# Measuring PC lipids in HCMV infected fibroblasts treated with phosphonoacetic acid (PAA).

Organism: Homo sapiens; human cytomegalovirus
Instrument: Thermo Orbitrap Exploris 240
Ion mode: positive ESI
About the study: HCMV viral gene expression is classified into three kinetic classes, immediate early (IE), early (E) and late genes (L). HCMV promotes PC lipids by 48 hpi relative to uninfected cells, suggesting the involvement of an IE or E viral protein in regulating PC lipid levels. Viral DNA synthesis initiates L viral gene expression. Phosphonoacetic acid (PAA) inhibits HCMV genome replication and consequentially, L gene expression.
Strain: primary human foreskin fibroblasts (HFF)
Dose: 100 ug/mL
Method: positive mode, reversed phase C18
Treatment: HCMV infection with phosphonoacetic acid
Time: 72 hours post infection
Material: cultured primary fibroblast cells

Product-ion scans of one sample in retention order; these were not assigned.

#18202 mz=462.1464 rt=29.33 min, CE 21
over 25%: 55.0494; 72.9297; 141.0182; 160.0651; 434.0453.

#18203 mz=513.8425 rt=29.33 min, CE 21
over 25%: 99.9464; 199.9554; 236.1136; 314.2014; 355.1351; 370.9875; 504.9401.

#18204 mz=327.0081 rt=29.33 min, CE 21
over 25%: 52.7920; 59.0922; 101.7338; 142.3697; 166.4678; 180.2173; 282.9520.

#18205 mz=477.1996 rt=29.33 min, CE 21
5 to 25%: 207.9312; 297.2938; 366.3604. over 25%: 203.0853.

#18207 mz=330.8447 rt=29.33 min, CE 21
over 25%: 65.0306; 103.8623; 121.0087; 147.0991; 171.0323; 183.9186.

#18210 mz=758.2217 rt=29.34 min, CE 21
up to 5%: 167.0551; 225.0427; 253.1901; 264.0738; 295.1034; 467.9857. 5 to 25%: 149.0449; 221.0843; 239.0947; 281.0515; 341.0181; 355.0695; 359.0285; 415.0371; 429.0887; 503.1070. over 25%: 299.0617; 758.2214.

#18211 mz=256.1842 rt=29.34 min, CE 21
5 to 25%: 194.0095. over 25%: 256.1841.

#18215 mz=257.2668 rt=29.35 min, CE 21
5 to 25%: 54.9454; 115.1133; 130.8270. over 25%: 257.2669.

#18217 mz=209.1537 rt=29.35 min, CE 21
5 to 25%: 89.9764; 110.9427; 149.0234; 152.0040; 185.9744. over 25%: 203.0853; 209.1533.

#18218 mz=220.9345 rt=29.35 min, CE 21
5 to 25%: 117.9918; 196.8827. over 25%: 90.9767; 161.0958; 161.8052; 165.0549; 193.1232; 218.8569; 220.9353.

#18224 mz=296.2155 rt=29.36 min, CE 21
5 to 25%: 90.9768; 105.1334; 125.1075; 182.9957. over 25%: 202.0775; 207.1857; 296.2155.

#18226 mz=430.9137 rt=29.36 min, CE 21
5 to 25%: 59.0112; 98.9840; 105.1110; 238.8709; 314.9007. over 25%: 158.9639; 202.0776.

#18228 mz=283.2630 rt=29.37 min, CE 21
5 to 25%: 55.0506; 96.1353; 151.1168; 234.8806. over 25%: 202.0778; 203.0835; 283.2635.

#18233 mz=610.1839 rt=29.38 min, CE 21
5 to 25%: 93.0976; 101.9187; 189.8226; 203.0821; 221.0845; 239.0950; 281.0507; 299.0615; 415.0358; 423.1615; 435.7586. over 25%: 202.0769; 355.0699; 610.1838.

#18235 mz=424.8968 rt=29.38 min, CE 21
5 to 25%: 117.1545; 203.0842; 220.1727; 296.8457; 303.7564; 333.6671. over 25%: 158.9641; 202.0777; 424.8958.

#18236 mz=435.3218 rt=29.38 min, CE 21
5 to 25%: 73.0027; 81.9061; 368.3506; 410.4114. over 25%: 202.0781.

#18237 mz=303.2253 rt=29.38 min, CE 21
5 to 25%: 150.1070; 170.1044; 246.0902. over 25%: 102.1279; 202.0778.

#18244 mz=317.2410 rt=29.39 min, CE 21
5 to 25%: 80.0553; 126.1655; 152.9742; 165.9520; 203.0838; 304.9769. over 25%: 102.1278; 202.0772.

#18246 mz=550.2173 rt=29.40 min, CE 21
5 to 25%: 123.0076; 149.0781; 158.9641; 170.8084; 225.0412; 260.1459; 406.3341; 460.9283; 550.2153. over 25%: 202.0773; 221.0845.

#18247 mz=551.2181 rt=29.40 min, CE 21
over 25%: 60.8857; 195.7888; 226.0703; 242.0186; 377.1120.

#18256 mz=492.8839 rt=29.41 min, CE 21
5 to 25%: 82.1061; 136.8826; 158.9642; 189.1246; 247.8476; 307.8924; 343.9070; 356.9117; 413.7873; 426.7741; 451.7862; 492.8841. over 25%: 102.1276.

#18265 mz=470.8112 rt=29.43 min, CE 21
over 25%: 52.4154; 55.4107; 59.6947; 62.5818; 64.1161; 66.7273; 73.7806; 96.5201; 109.4118; 207.1488; 465.5304.

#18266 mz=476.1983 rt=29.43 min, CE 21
5 to 25%: 54.4781; 54.8158; 56.1070; 68.8033; 69.1481; 78.0373; 78.2795; 86.9853; 166.7465; 186.5953; 237.6246; 249.7026. over 25%: 203.0859.

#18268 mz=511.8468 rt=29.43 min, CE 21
over 25%: 80.0282; 93.1208; 272.2960; 299.2455.

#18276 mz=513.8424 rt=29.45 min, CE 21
over 25%: 59.0303; 77.8711; 178.9890; 263.1208.

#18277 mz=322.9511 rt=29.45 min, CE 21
5 to 25%: 208.8724; 212.7909; 243.8468. over 25%: 203.0857.

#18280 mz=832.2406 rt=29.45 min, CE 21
5 to 25%: 126.1658; 139.8154; 221.0846; 225.0431; 236.0120; 239.0952; 281.0522; 359.0289; 415.0374; 429.0880; 499.2919; 609.5430; 629.1718. over 25%: 203.0855; 299.0604; 355.0695; 832.2400.

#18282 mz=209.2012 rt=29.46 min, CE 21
up to 5%: 92.1211; 113.9532; 145.0224; 156.8775. 5 to 25%: 203.0852. over 25%: 209.2011.

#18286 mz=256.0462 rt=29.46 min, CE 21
5 to 25%: 72.0582; 83.1100; 86.9093. over 25%: 194.0093; 256.0460.

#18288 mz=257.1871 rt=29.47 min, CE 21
5 to 25%: 60.9613; 132.0480; 146.8555; 222.8985; 233.9731. over 25%: 203.0852; 257.1878.

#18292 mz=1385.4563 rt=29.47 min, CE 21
over 25%: 477.1583; 487.2211; 496.7440; 579.9684; 671.9514; 763.7574; 797.1387; 845.7136; 864.8099; 1118.8112.

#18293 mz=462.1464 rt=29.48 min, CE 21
5 to 25%: 69.8944; 163.0617; 222.8071; 245.8674. over 25%: 203.0851.

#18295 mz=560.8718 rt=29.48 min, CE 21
5 to 25%: 81.0404; 134.9752; 141.9738; 158.9642; 196.1237; 233.0069; 288.9238; 304.8327; 334.6958; 456.7179. over 25%: 203.0850; 424.8951.

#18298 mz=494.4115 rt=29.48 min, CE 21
5 to 25%: 63.0606; 65.9862; 264.3160; 479.7800. over 25%: 203.0851.

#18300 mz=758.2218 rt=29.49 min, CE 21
up to 5%: 167.0556; 225.0421; 295.1031; 341.0179; 344.9758; 383.0994. 5 to 25%: 149.0448; 203.0859; 221.0851; 239.0950; 281.0513; 355.0702; 359.0278; 415.0366; 429.0883; 503.1078. over 25%: 299.0620; 758.2219.

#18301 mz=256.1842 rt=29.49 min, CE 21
up to 5%: 71.9458; 251.7238. 5 to 25%: 194.0089. over 25%: 256.1841.

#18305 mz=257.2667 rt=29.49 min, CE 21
5 to 25%: 59.9130. over 25%: 257.2670.

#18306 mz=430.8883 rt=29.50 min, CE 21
over 25%: 53.0094; 71.9536; 87.0039; 98.9842; 145.0379; 158.9642; 187.0306; 324.2343; 430.8868.

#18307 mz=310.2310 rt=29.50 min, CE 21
5 to 25%: 111.8557; 125.1073; 165.0469; 221.2591; 230.9556. over 25%: 207.1855; 310.2318.

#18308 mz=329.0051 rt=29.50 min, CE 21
5 to 25%: 64.9734; 85.9825; 295.8834. over 25%: 203.0853.

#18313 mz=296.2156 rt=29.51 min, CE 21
5 to 25%: 65.9260; 68.9269; 86.9565; 90.9768; 125.1074; 153.8261; 165.0923; 239.1484. over 25%: 203.0856; 207.1855; 296.2155.

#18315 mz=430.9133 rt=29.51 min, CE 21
5 to 25%: 118.1473; 208.9544; 212.9337; 308.2676; 355.3008; 408.8349. over 25%: 98.9841; 124.9552; 158.9642; 216.1154; 361.0227.

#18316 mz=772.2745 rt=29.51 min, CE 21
over 25%: 120.1477; 240.8755; 367.0726; 407.6909; 504.2385; 772.2734.

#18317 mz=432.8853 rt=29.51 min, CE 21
5 to 25%: 95.0467; 138.0963; 152.9333; 185.1780; 195.0706; 357.6683; 385.3610; 432.8836. over 25%: 203.0858.

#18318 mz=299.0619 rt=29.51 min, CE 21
5 to 25%: 61.9168; 121.0788; 174.8389; 179.9578; 231.8633. over 25%: 203.0857.

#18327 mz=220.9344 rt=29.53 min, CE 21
over 25%: 65.8993; 90.9767; 117.8565; 127.8813; 165.0557; 193.1223; 194.1550; 205.1587.

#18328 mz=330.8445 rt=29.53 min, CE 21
over 25%: 58.9030; 62.9489; 80.0671; 93.0984; 97.8950; 122.1661; 286.0360.

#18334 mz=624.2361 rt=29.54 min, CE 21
over 25%: 157.9126; 203.9204; 221.0845; 239.0950; 295.1035; 414.0651; 624.2355.

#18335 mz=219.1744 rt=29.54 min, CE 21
up to 5%: 86.0046. 5 to 25%: 103.1324. over 25%: 219.1744.

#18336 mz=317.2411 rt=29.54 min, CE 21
over 25%: 88.0977; 102.1277; 173.9991; 256.8060; 295.1975.

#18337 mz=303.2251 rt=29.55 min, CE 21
over 25%: 61.6292; 62.0300; 66.7214; 80.5876; 81.2213; 100.3640; 101.7436; 102.1277; 115.7010; 144.3690.

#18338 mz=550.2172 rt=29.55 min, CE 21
5 to 25%: 78.0132; 171.7941; 194.2381; 271.2800; 416.3779; 523.9784. over 25%: 203.0851; 550.2170.

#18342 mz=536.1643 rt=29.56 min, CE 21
5 to 25%: 60.9721; 234.8472; 281.0509; 331.7392; 361.7996; 371.0319. over 25%: 203.0855; 299.0616; 536.1661.

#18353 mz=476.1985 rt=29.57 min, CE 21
5 to 25%: 72.0747; 119.9213; 228.0108. over 25%: 203.0854.

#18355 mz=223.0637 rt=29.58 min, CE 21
5 to 25%: 68.0029; 124.0630; 138.1412; 172.0267; 203.0820. over 25%: 149.0240; 202.0779; 223.0638.

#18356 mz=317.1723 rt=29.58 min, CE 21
5 to 25%: 57.9159; 73.0292; 132.1100; 164.0822; 185.0396; 188.2367; 239.7953; 278.0497. over 25%: 102.1278; 202.0770; 317.1723.

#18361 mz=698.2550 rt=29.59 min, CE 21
5 to 25%: 225.0429; 291.0773; 295.1035; 299.0616; 301.9144; 369.1230; 383.4012. over 25%: 202.0778; 221.0845; 239.0949; 698.2552.

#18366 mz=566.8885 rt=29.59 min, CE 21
5 to 25%: 86.8764; 180.1692; 300.8088; 415.0148; 559.4395. over 25%: 202.0778; 203.0846.

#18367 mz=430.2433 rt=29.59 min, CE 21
5 to 25%: 76.1083; 98.9837; 100.9014; 203.0852; 208.9525. over 25%: 158.9639; 202.0775; 360.0302.

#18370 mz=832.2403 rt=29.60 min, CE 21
5 to 25%: 117.9365; 149.0454; 167.0553; 167.0636; 182.1023; 221.0848; 233.1800; 239.0952; 281.0511; 299.0622; 359.0285; 415.0353; 429.0886; 730.2392. over 25%: 202.0777; 355.0702; 832.2407.

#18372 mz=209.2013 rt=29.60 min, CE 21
up to 5%: 149.0228; 160.0524; 203.0855. 5 to 25%: 202.0776. over 25%: 209.2012.

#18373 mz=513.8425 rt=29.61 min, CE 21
5 to 25%: 148.8720; 289.7958; 324.1577; 367.9983. over 25%: 202.0780; 202.8592.

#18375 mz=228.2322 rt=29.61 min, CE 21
up to 5%: 167.0843. 5 to 25%: 64.9537; 86.9639; 202.0880. over 25%: 202.0778; 228.2321.
